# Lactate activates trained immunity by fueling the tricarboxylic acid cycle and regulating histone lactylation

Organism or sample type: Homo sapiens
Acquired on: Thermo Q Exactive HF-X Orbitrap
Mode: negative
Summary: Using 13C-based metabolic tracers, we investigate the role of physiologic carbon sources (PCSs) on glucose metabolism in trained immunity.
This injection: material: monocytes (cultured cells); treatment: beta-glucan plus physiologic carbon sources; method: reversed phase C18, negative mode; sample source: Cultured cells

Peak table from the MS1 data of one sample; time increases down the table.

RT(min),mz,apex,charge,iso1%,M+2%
1.86,88.988,6.1e4,-,-,-
1.86,309.112,5.3e4,-,-,-
1.86,101.024,5.2e4,-,-,-
1.86,273.145,4.4e4,-,-,-
1.86,392.088,3.1e4,-,-,-
1.86,413.003,3.1e4,-,-,-
1.86,231.044,2.6e4,-,-,-
1.86,280.049,1.8e4,-,-,-
1.86,490.940,1.4e4,-,-,-
1.86,487.941,1.1e4,-,-,-
1.86,209.934,1.0e4,-,-,-
1.86,159.030,9.7e3,-,-,-
1.86,230.013,1.3e4,-,-,-
1.86,639.129,1.0e4,-,-,-
1.86,197.043,9.5e3,-,-,-
1.88,365.091,9.5e3,-,-,-
1.88,204.034,2.4e4,-,-,-
1.90,306.050,1.1e4,-,-,-
1.90,330.069,1.5e5,1,10,-
1.90,543.139,1.0e5,1,26,-
1.91,102.949,3.8e4,-,-,-
1.91,335.061,2.6e4,-,-,-
1.91,265.148,2.2e4,-,-,-
1.92,94.981,8.8e4,-,-,-
1.93,92.025,2.4e4,-,-,-
1.93,135.044,2.0e4,-,-,-
1.95,112.052,1.4e5,-,-,-
1.95,222.897,6.6e4,1,4,104
1.95,324.798,2.4e4,-,-,-
1.95,136.028,2.1e4,-,-,-
1.95,336.859,1.6e4,-,-,-
1.95,334.862,1.6e4,-,-,-
1.96,94.981,9.2e4,-,-,-
1.96,226.891,2.1e4,-,-,-
1.97,166.888,2.6e4,-,-,-
1.97,322.801,1.3e4,-,-,-
1.98,75.009,1.5e5,-,-,-
1.98,267.065,5.5e4,-,-,-
1.98,326.795,1.7e4,-,-,-
1.98,122.898,8.1e4,-,-,-
1.98,126.031,3.9e4,-,-,-
1.98,432.971,3.0e4,-,-,-
1.98,160.893,9.8e3,-,-,-
1.98,151.051,9.4e3,-,-,-
1.99,167.056,1.8e4,-,-,-
1.99,295.951,1.7e4,-,-,-
2.01,135.051,9.6e4,-,-,-
2.01,94.981,8.8e4,-,-,-
2.01,161.900,1.6e4,-,-,-
2.02,75.009,1.5e5,-,-,-
2.02,297.948,1.6e4,-,-,-
2.02,267.045,1.0e4,-,-,-
2.03,130.087,1.4e5,-,-,-
2.03,428.977,9.2e4,1,14,100
2.03,267.083,5.2e4,-,-,-
2.03,163.897,1.5e4,-,-,-
2.03,267.086,1.5e4,-,-,-
2.03,134.044,1.2e4,-,-,-
2.04,136.035,1.1e5,-,-,-
2.04,92.025,5.9e4,1,6,-
2.04,267.066,5.7e4,-,-,-
2.04,136.028,3.1e4,-,-,-
2.04,269.080,1.9e4,-,-,-
2.04,166.984,1.2e4,-,-,-
2.05,134.050,1.4e4,-,-,-
2.05,357.068,1.1e4,-,-,-
2.06,118.907,1.2e4,-,-,-
2.06,135.035,9.8e3,-,-,-
2.07,268.070,1.3e5,1,8,8
2.07,116.910,9.7e3,-,-,-
2.08,803.238,2.3e4,1,42,-
2.09,145.051,1.5e4,-,-,-
2.11,330.069,2.1e5,1,11,2
2.11,75.009,1.5e5,-,-,-
2.11,543.139,1.2e5,1,20,-
2.11,122.025,7.4e4,-,-,-
2.11,365.050,4.5e4,1,13,-
2.11,102.949,4.3e4,-,-,-
2.11,557.136,2.9e4,-,-,-
2.11,589.074,2.8e4,1,23,-
2.11,542.143,2.7e4,-,-,-
2.11,857.158,1.6e4,-,-,-
2.11,619.108,1.4e4,-,-,-
2.11,366.998,1.0e4,-,-,-
2.12,397.031,2.5e4,1,15,-
2.12,131.071,2.1e4,-,-,-
2.13,303.050,2.2e5,1,9,28
2.13,96.970,6.1e4,-,-,-
2.13,208.028,1.2e4,-,-,-
2.13,170.024,1.1e4,-,-,-
2.14,112.052,1.2e5,-,-,-
2.14,392.088,1.9e4,-,-,-
2.14,639.129,1.0e4,-,-,-
2.14,490.940,9.8e3,-,-,-
2.15,120.901,1.0e5,-,-,-
2.17,224.912,3.5e4,-,-,-
2.17,336.076,1.7e4,-,-,-
2.18,220.918,1.1e5,-,-,-
2.18,222.915,1.1e5,-,-,-
2.18,190.054,7.5e4,-,-,-
